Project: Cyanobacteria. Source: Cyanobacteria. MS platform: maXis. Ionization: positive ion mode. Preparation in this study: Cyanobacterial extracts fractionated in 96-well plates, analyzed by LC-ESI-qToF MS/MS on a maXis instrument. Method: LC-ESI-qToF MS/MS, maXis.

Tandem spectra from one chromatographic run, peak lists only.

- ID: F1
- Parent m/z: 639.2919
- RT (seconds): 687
ProductMz | Int.
--- | ---
125.103 | 54
127.033 | 49
161.011 | 59
217.928 | 61
221.138 | 52
226.948 | 95
261.131 | 54
265.967 | 47
283.264 | 77
297.188 | 49
301.166 | 52
326.884 | 48
356.083 | 45
433.889 | 49
553.414 | 53
569.314 | 100
569.469 | 46
570.297 | 49
606.394 | 52
635.453 | 55
637.401 | 81
637.433 | 72

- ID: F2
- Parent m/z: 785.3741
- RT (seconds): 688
ProductMz | Int.
--- | ---
86.933 | 20
122.097 | 26
209.018 | 23
226.952 | 64
243.939 | 47
279.232 | 33
311.085 | 25
353.268 | 21
461.305 | 26
477.134 | 23
483.293 | 100
484.300 | 25
498.562 | 20
522.603 | 28
534.375 | 21
543.289 | 26
719.901 | 25
737.675 | 25
779.903 | 23
782.510 | 46
783.012 | 20
783.594 | 31

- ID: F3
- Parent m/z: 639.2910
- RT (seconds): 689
ProductMz | Int.
--- | ---
158.961 | 46
226.951 | 68
272.127 | 43
283.260 | 100
284.269 | 44
332.169 | 44
369.029 | 44
382.221 | 48
391.209 | 51
393.219 | 46
414.255 | 44
431.923 | 54
507.147 | 45
514.216 | 47
520.593 | 50
569.314 | 67
571.302 | 43
572.456 | 56
595.902 | 49
606.401 | 44
636.469 | 76
637.429 | 46

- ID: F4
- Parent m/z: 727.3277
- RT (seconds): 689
ProductMz | Int.
--- | ---
175.137 | 25
195.101 | 28
203.094 | 27
216.930 | 24
291.152 | 30
297.848 | 25
340.220 | 29
344.107 | 27
350.176 | 28
446.825 | 31
479.227 | 26
503.337 | 25
524.815 | 25
593.942 | 28
685.441 | 100
686.434 | 64
687.410 | 25
687.445 | 37
693.917 | 25
724.510 | 47
724.704 | 25
725.568 | 45

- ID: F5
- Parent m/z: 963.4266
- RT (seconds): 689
ProductMz | Int.
--- | ---
129.986 | 25
163.073 | 27
165.097 | 28
203.111 | 26
257.084 | 28
271.104 | 28
313.274 | 26
362.927 | 31
365.099 | 26
497.310 | 40
522.605 | 41
560.289 | 27
659.363 | 100
660.383 | 51
707.356 | 36
744.621 | 27
793.538 | 51
802.563 | 29
861.648 | 26
959.708 | 33
960.735 | 46
961.566 | 42

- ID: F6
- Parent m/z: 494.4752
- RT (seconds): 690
ProductMz | Int.
--- | ---
142.164 | 11
158.966 | 14
217.106 | 12
226.950 | 100
268.300 | 14
270.315 | 12
294.938 | 14
353.210 | 11
362.927 | 41
425.127 | 12
452.480 | 45
453.481 | 24
453.781 | 12
455.317 | 22
456.320 | 22
471.790 | 15
491.135 | 15
491.201 | 11
491.302 | 13
492.307 | 11
492.433 | 11
492.546 | 13

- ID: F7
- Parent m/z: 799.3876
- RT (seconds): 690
ProductMz | Int.
--- | ---
158.965 | 29
167.067 | 26
175.137 | 24
226.948 | 57
231.090 | 28
233.187 | 28
279.177 | 25
351.227 | 29
353.363 | 30
377.239 | 24
391.918 | 27
399.259 | 33
442.298 | 24
505.343 | 24
519.292 | 64
521.306 | 49
534.592 | 25
566.881 | 31
795.549 | 33
795.653 | 24
797.526 | 100
797.606 | 43

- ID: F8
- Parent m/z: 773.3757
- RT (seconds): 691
ProductMz | Int.
--- | ---
139.144 | 11
158.963 | 22
226.949 | 47
227.201 | 27
227.954 | 16
274.136 | 11
294.936 | 20
357.252 | 13
362.928 | 23
380.353 | 13
401.194 | 12
430.910 | 25
446.905 | 12
479.262 | 12
519.286 | 17
545.312 | 11
566.879 | 20
590.465 | 12
599.429 | 12
702.858 | 11
770.463 | 14
771.490 | 100

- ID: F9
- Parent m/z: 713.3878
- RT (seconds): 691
ProductMz | Int.
--- | ---
135.074 | 33
136.119 | 35
147.118 | 38
226.951 | 38
231.093 | 47
297.247 | 44
306.261 | 41
328.238 | 38
360.169 | 38
399.315 | 36
430.902 | 64
433.280 | 35
496.281 | 42
539.466 | 44
557.264 | 34
579.886 | 34
632.634 | 41
643.374 | 41
647.585 | 67
664.223 | 34
711.433 | 100
711.635 | 34

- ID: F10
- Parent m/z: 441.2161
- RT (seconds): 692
ProductMz | Int.
--- | ---
141.974 | 6
149.093 | 7
165.087 | 6
214.257 | 10
256.255 | 7
275.099 | 7
331.166 | 6
337.769 | 7
371.162 | 13
376.122 | 6
381.245 | 6
393.222 | 6
419.234 | 6
427.397 | 6
438.240 | 20
438.426 | 7
438.501 | 100
439.231 | 17
439.346 | 8
439.503 | 80

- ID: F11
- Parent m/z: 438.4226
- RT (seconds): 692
ProductMz | Int.
--- | ---
155.068 | 84
166.013 | 95
173.120 | 61
185.107 | 67
284.172 | 67
304.960 | 72
315.150 | 70
377.238 | 81
387.302 | 61
394.415 | 72
399.978 | 88
407.209 | 61
434.340 | 61
435.297 | 100
436.224 | 56
436.365 | 51

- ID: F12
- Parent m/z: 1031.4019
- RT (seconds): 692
ProductMz | Int.
--- | ---
131.091 | 7
157.129 | 7
226.952 | 15
227.975 | 7
233.074 | 6
337.198 | 7
352.898 | 9
362.935 | 6
393.112 | 6
421.132 | 10
430.901 | 8
441.260 | 6
659.370 | 16
707.329 | 7
774.510 | 6
962.706 | 6
963.602 | 100
963.717 | 7
964.602 | 95
965.612 | 24
966.612 | 8
1029.756 | 7
